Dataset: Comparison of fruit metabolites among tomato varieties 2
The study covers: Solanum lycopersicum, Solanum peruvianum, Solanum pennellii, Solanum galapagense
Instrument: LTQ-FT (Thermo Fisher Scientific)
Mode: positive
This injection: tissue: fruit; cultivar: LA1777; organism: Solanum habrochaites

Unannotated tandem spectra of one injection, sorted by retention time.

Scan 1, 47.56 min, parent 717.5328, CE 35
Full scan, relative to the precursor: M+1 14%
575.765  237 / 576.462  999

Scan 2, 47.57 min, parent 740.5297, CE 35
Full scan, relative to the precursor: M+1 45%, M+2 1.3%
599.369  999

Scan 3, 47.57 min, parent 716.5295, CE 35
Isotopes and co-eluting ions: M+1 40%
575.426  999

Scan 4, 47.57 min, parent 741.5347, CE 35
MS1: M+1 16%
599.368  257 / 600.413  999

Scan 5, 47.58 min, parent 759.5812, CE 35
249.100  153 / 281.020  102 / 336.711  56 / 422.804  150 / 428.880  232 / 455.457  209 / 460.383  42 / 478.469  153 / 479.482  60 / 496.449  999 / 497.341  738 / 502.508  639 / 503.474  586 / 504.536  251 / 520.203  59 / 547.262  31 / 575.412  135 / 576.225  117 / 577.539  35 / 596.523  59 / 599.342  334 / 617.759  84 / 618.598  311 / 715.681  258 / 729.737  264 / 735.227  60 / 741.042  119 / 741.677  94

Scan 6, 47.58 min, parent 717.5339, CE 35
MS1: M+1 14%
575.651  147 / 576.417  999

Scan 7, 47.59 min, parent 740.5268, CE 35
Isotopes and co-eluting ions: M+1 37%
599.430  999

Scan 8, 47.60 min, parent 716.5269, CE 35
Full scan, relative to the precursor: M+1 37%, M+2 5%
575.392  999

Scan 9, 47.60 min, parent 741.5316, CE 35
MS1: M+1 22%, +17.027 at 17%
599.664  243 / 600.469  999

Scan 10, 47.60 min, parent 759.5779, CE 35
322.242  81 / 391.689  114 / 399.369  140 / 422.942  148 / 468.296  157 / 478.411  572 / 479.317  336 / 496.260  813 / 497.538  563 / 498.196  81 / 502.385  999 / 503.589  647 / 505.113  152 / 574.086  165 / 575.271  238 / 599.496  596 / 609.120  92 / 618.216  171 / 686.181  97

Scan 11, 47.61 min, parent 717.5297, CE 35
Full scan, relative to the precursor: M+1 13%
575.708  142 / 576.480  999

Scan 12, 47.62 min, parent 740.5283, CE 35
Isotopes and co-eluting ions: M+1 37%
599.421  999

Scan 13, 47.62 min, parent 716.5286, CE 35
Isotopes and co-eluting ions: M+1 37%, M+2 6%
575.420  999

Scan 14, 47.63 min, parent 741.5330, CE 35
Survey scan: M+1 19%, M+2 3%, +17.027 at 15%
599.612  148 / 600.433  999

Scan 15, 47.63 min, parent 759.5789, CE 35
248.972  58 / 280.709  87 / 307.160  65 / 322.123  132 / 369.878  163 / 416.890  54 / 455.657  70 / 478.451  106 / 479.531  58 / 496.161  636 / 497.482  177 / 501.185  101 / 502.568  999 / 520.357  51 / 521.270  62 / 533.130  47 / 539.248  79 / 575.439  287 / 596.214  44 / 599.568  412 / 617.956  55 / 618.688  147 / 631.128  228 / 639.167  344 / 697.290  75 / 716.324  76 / 741.448  135 / 747.087  62

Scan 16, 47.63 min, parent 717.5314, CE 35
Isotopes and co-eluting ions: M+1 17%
576.389  999

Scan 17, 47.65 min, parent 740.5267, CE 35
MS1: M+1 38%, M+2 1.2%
599.416  999

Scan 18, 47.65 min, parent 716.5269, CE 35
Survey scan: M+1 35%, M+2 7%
575.406  999

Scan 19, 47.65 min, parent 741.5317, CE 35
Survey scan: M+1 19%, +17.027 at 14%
600.395  999

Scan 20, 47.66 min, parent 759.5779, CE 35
229.065  45 / 282.310  43 / 302.013  68 / 331.146  51 / 334.099  135 / 420.355  115 / 435.052  57 / 455.382  131 / 468.416  68 / 478.423  128 / 495.940  233 / 496.604  312 / 497.501  386 / 502.352  999 / 503.416  323 / 504.251  61 / 558.938  94 / 575.126  59 / 576.746  109 / 599.502  443 / 618.703  59 / 622.060  49 / 638.397  72 / 669.773  73 / 716.334  438 / 739.409  132 / 740.876  50 / 741.691  136

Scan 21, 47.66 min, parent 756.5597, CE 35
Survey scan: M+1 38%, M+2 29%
218.083  462 / 275.297  250 / 335.258  568 / 382.090  209 / 476.149  202 / 478.312  999 / 496.263  341 / 499.399  251 / 500.339  432 / 562.409  215 / 573.698  400 / 594.848  340 / 599.412  350 / 600.418  143 / 601.373  234 / 607.335  478 / 625.175  184 / 712.330  135 / 713.488  346 / 715.955  366 / 717.477  262 / 720.598  248 / 727.011  188 / 734.041  417 / 735.245  294 / 738.161  649 / 740.660  165 / 741.542  137

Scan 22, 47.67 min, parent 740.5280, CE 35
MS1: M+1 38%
599.467  999

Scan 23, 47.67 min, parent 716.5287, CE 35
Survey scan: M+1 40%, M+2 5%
575.388  999

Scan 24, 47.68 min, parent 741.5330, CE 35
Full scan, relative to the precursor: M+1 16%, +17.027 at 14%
599.600  116 / 600.435  999

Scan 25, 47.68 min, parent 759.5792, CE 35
221.229  34 / 249.221  96 / 282.697  22 / 311.908  100 / 429.211  62 / 438.380  108 / 447.446  64 / 455.229  69 / 471.758  106 / 478.407  176 / 479.465  458 / 496.353  875 / 497.436  176 / 502.393  999 / 503.514  709 / 542.345  26 / 552.827  68 / 575.506  53 / 576.517  200 / 599.590  109 / 710.586  90 / 731.721  240

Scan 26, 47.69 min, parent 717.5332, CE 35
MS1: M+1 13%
576.343  999

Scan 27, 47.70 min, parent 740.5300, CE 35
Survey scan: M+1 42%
599.407  999

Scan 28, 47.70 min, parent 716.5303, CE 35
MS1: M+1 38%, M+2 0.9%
575.508  999

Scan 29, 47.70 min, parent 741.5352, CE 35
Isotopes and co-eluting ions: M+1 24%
599.586  142 / 600.425  999

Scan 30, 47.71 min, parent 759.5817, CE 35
303.976  140 / 319.096  113 / 341.005  104 / 356.691  170 / 415.359  507 / 418.845  104 / 441.860  106 / 447.703  269 / 477.824  182 / 478.437  770 / 479.146  488 / 480.315  90 / 496.218  294 / 502.483  999 / 503.307  613 / 504.061  139 / 523.215  45 / 576.682  45 / 578.106  106 / 597.455  89 / 599.287  201 / 618.298  187 / 659.267  270 / 661.548  108 / 716.295  233 / 741.012  272
